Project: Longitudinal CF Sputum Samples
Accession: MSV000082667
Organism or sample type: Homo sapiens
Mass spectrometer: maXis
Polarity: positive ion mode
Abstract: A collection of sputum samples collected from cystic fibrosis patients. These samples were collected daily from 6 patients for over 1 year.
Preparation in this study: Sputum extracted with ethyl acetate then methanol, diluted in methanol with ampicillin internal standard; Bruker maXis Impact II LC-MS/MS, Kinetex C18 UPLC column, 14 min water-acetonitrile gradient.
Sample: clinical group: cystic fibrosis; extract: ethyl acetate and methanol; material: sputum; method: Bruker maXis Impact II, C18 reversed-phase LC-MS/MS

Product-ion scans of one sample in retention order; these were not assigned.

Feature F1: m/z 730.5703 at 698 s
High [>50%]: 184.072 339.290
Mid [10-50%]: 340.295 337.276
Low [<10%]: 123.039 587.535 589.556 223.091 586.531 338.281

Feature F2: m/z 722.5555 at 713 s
High [>50%]: 184.073 722.555
Mid [10-50%]: 185.076
Low [<10%]: 337.274 279.270 123.039 361.277 86.093 164.008 209.076

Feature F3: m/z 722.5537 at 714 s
High [>50%]: 184.073 722.554
Mid [10-50%]: 337.272
Low [<10%]: 123.040 185.077 137.054 361.278 585.523 120.963 339.289

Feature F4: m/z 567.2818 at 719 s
High [>50%]: 282.279 310.310
Mid [10-50%]: 123.038 299.306 327.336 181.080 311.315 281.292 193.083 279.120

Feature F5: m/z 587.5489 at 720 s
High [>50%]: 587.550
Mid [10-50%]: 585.481 181.083 123.038
Low [<10%]: 197.079 209.076 137.056 253.107 255.118 295.114

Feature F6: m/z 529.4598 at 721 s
High [>50%]: 529.460
Low [<10%]: 197.078 527.440 123.040 181.082 137.052 255.118 279.164 369.185 263.128

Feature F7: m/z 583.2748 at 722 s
High [>50%]: 181.082 123.039 137.055 193.084 209.079 237.108 341.155 235.130
Mid [10-50%]: 581.300 267.121

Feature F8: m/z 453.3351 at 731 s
High [>50%]: 187.035
Mid [10-50%]: 123.038 209.075 453.330
Low [<10%]: 137.055 193.083 188.038 181.081 223.094 121.060

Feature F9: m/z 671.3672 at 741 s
High [>50%]: 123.037 181.084 221.114 209.080 137.054 179.066 313.160 311.151 397.187 329.156

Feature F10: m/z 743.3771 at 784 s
High [>50%]: 184.072
Mid [10-50%]: 137.054 123.039 605.560 253.103 385.183 181.082 237.106 209.078 255.122

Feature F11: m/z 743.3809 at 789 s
High [>50%]: 184.072
Mid [10-50%]: 255.117 123.038 137.055 197.077 237.112 193.081 329.160 195.098 605.553

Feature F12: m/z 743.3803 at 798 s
High [>50%]: 184.072
Mid [10-50%]: 123.038 137.055 181.081 255.118 267.120 237.109 253.107 295.154 605.551
